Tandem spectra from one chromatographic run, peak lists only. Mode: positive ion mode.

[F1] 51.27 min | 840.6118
m/z (Th)	Relative [%]
184.1094	36
227.1604	11
322.1506	14
429.3297	6
464.3186	16
543.3043	23
544.3605	11
546.4625	8
571.9038	6
627.6731	53
655.5693	55
656.8040	7
657.6544	21
722.2820	14
736.4576	17
766.6146	32
781.4790	50
782.4119	17
805.5638	8
822.8000	100
823.7949	61
840.6160	74

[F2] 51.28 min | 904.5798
m/z (Th)	Relative [%]
184.0359	12
502.5977	40
522.3915	23
552.7929	17
579.5736	30
594.3351	12
644.6010	77
665.7087	31
707.6848	24
763.8009	31
774.6227	27
805.8833	22
818.6814	31
843.8856	48
844.6478	26
845.7266	44
848.0447	19
868.5726	100
869.7596	15
872.5341	34
874.5542	24
887.7007	52

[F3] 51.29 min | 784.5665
m/z (Th)	Relative [%]
184.0183	100
185.0101	27
186.0004	12
207.9715	2
522.4276	4
697.6478	2

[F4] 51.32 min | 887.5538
m/z (Th)	Relative [%]
183.9619	11
282.9610	9
283.8606	4
285.1579	4
341.3623	9
343.1836	3
367.1712	4
625.5358	11
626.5348	8
627.6116	100
645.6937	5
646.4938	7
703.6625	4
704.7268	34
725.5469	4
756.6160	7
789.6143	4
793.7006	4
828.5851	6
851.8624	5
869.1709	10
869.9945	5

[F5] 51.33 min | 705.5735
m/z (Th)	Relative [%]
124.9984	2
184.0711	100
185.0746	28
186.0754	11

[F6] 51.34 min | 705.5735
m/z (Th)	Relative [%]
184.0103	100
184.9989	35
186.0067	13
687.6359	19

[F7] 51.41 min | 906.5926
m/z (Th)	Relative [%]
308.1833	19
309.2125	21
388.0241	31
429.1168	33
585.4453	22
590.4514	21
626.3529	54
628.5310	15
724.5732	19
726.5713	24
764.6675	20
768.6235	28
807.0693	18
808.7155	19
817.5543	30
832.6140	23
846.7089	31
847.5492	100
850.6307	27
870.6514	15
887.9557	45
889.0387	74

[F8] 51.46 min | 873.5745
m/z (Th)	Relative [%]
282.9385	100
454.3357	20
471.4171	31
541.6487	15
591.6063	62
609.5284	13
613.5853	100
619.8783	27
631.7678	43
672.7137	23
690.7205	83
691.4049	18
751.4783	17
755.7068	27
770.4919	16
813.4167	19
815.5027	39
831.7236	19
842.5627	24
848.2458	25
852.4982	21
855.4266	41

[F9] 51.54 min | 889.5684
m/z (Th)	Relative [%]
184.0717	6
299.2657	7
316.9785	6
464.4791	6
504.3788	6
525.7775	8
565.5861	5
578.3037	9
605.3649	9
607.6958	7
628.6559	9
629.6796	100
647.6432	8
701.8053	6
704.8496	15
709.8372	12
745.4786	6
827.0895	7
829.7191	11
866.3873	11
871.6970	42
872.7164	7

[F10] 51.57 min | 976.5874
m/z (Th)	Relative [%]
271.0991	34
310.1658	18
498.4678	31
638.5090	30
676.5876	41
677.6523	22
718.2903	35
721.9130	27
764.8329	19
777.4971	26
778.5022	14
782.5564	39
789.7933	77
792.6549	78
793.5045	100
801.5773	20
863.1060	42
872.7954	44
923.1460	23
933.1299	24
958.4321	85
959.3259	45

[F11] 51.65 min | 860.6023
m/z (Th)	Relative [%]
183.9903	46
207.9343	43
258.1107	50
262.0811	80
427.1710	18
462.3203	18
569.2964	13
589.6967	18
603.5670	100
604.4705	23
653.8096	17
675.6810	54
677.0239	19
762.7200	40
773.4563	57
778.4971	28
800.7159	15
801.6401	55
816.2203	19
827.5201	24
842.4944	15
843.5172	30

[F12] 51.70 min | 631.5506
m/z (Th)	Relative [%]
161.0778	9
163.1441	15
267.2618	10
268.2086	10
269.2680	9
271.2469	13
272.1964	17
273.1904	12
289.2785	12
290.2531	22
291.2746	11
339.2797	52
340.2867	100
341.2617	77
342.3393	11
343.2660	10
345.2562	36
346.2867	79
347.3069	42
557.5120	19
575.6546	13
613.5138	11

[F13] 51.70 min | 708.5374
m/z (Th)	Relative [%]
124.9986	6
184.0714	100
185.0749	25
186.0756	10

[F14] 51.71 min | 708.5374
m/z (Th)	Relative [%]
184.0069	100
184.9958	32
186.0223	12

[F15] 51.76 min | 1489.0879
m/z (Th)	Relative [%]
706.5742	77
707.5697	25
720.5647	9
721.6210	3
744.6541	2
782.6153	100
783.6071	35
784.5500	3
796.6340	13
797.7036	5
889.6510	4
965.6151	6
966.6647	4
967.6494	3
1429.0933	5
1430.0548	3

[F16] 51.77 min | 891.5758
m/z (Th)	Relative [%]
268.3212	4
343.7307	5
464.3271	12
506.4103	8
585.4176	12
625.5938	26
627.6940	11
630.8519	6
631.6719	100
634.0769	4
708.4718	19
717.8818	14
723.7269	7
830.5073	7
831.9946	24
857.6063	6
861.8396	7
863.3173	6
873.7858	11
874.4434	5
875.1332	11
879.6083	9

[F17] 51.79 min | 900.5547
m/z (Th)	Relative [%]
184.1126	2
283.0852	11
395.3635	3
464.4376	3
532.1913	3
618.7040	6
630.5282	4
639.6228	6
640.6866	31
653.6335	3
706.6091	100
715.7717	12
841.7118	4
842.6523	4
858.8446	3
864.9907	3
868.7167	10
882.6328	21
884.1483	2
891.2382	3

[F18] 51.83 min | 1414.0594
m/z (Th)	Relative [%]
706.6222	78
707.6093	100
708.5934	29
720.6460	10
721.6134	15
722.6334	4
889.6628	4
890.6785	6
891.6715	3
1354.0135	4
1355.0730	3

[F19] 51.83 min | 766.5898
m/z (Th)	Relative [%]
146.9801	11
184.0713	100
185.0748	4
186.0758	2
337.2688	2
338.2730	3
561.4796	4
583.4632	14
625.5037	16
668.4518	6
707.4529	9

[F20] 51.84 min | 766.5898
m/z (Th)	Relative [%]
184.0061	14
392.3420	2
583.5222	25
607.6495	2
623.6097	6
624.6474	9
625.5623	89
668.4827	15
707.5419	100
708.6141	45
709.6899	4
748.5374	10
749.6584	8

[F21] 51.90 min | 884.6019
m/z (Th)	Relative [%]
183.9938	15
258.0567	28
359.1096	3
592.6019	3
618.3275	3
627.5211	100
677.6315	3
699.6378	3
704.5211	6
722.6165	5
726.5802	3
746.7858	4
783.6627	24
784.7180	3
797.5120	4
824.5902	9
826.2278	5
828.5410	2
850.0396	3
865.8271	4
866.8212	14
867.6199	4

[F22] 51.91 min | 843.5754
m/z (Th)	Relative [%]
183.9635	17
185.8886	30
319.3864	28
413.3752	21
466.1692	29
549.2678	65
587.2284	55
593.2231	33
660.4440	54
687.2798	21
704.2205	29
745.4590	100
825.5334	73
826.5341	69

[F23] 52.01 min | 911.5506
m/z (Th)	Relative [%]
282.9788	54
627.3320	2
629.5776	27
651.5413	100
669.5645	7

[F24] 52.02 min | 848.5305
m/z (Th)	Relative [%]
221.9559	100
627.5683	15
649.5651	74
747.5253	78

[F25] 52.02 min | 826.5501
m/z (Th)	Relative [%]
95.0849	4
97.1001	3
120.9647	100
184.0711	63
185.0762	2
195.0007	10
222.0110	29
223.0157	7
224.0161	4
293.2875	2
339.2853	74
340.2885	58
361.2669	10
362.2701	14
367.3164	67
368.3198	71
389.2992	7
390.3013	9
459.2426	49
460.2461	48
487.2736	43
488.2769	47

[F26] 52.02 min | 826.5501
m/z (Th)	Relative [%]
184.0554	4
221.9627	5
339.2858	7
340.2982	4
361.3879	3
362.2717	3
367.2862	4
368.3073	7
389.3059	6
390.1906	2
459.2447	89
460.2161	75
487.2529	86
488.2659	100
725.6284	6
768.5704	3
808.5714	22

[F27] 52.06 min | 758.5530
m/z (Th)	Relative [%]
183.9798	100
184.9974	20
186.1516	4
699.6241	3

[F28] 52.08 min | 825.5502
m/z (Th)	Relative [%]
222.0181	9
361.4054	19
367.2794	17
459.2590	100
460.4059	14
461.4326	10
487.2544	66
489.2679	9
531.5629	10
574.3650	11
603.5288	12
637.2498	9
640.6530	16
645.8044	23
663.7675	13
724.6649	23
769.8175	19
791.4701	13
793.3651	11
805.2722	9
807.9517	32
813.3063	22

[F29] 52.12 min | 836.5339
m/z (Th)	Relative [%]
184.1071	31
207.8672	18
269.8662	12
396.3924	19
425.1851	29
451.5490	17
467.7356	39
510.2094	40
616.3704	53
618.4329	28
630.6074	28
637.6854	20
651.6768	100
676.9137	45
695.6917	35
749.5317	65
808.0530	15
817.6770	49
818.4962	19
819.5002	67
833.3754	94
834.0115	21

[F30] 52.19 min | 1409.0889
m/z (Th)	Relative [%]
685.6737	3
703.5568	61
706.5632	84
717.6495	3
720.5674	9
809.6488	2
886.7477	2
889.5953	100
890.4506	3

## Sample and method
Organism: Homo sapiens
Mass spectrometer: LTQ Orbitrap Velos
Strain: Calu-3
Extract: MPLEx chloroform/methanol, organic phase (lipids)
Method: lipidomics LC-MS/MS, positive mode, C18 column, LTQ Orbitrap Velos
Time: 24 h
Treatment: pandemic H1N1 influenza virus (Cal04)
Material: cultured lung cells, lipid extract
Data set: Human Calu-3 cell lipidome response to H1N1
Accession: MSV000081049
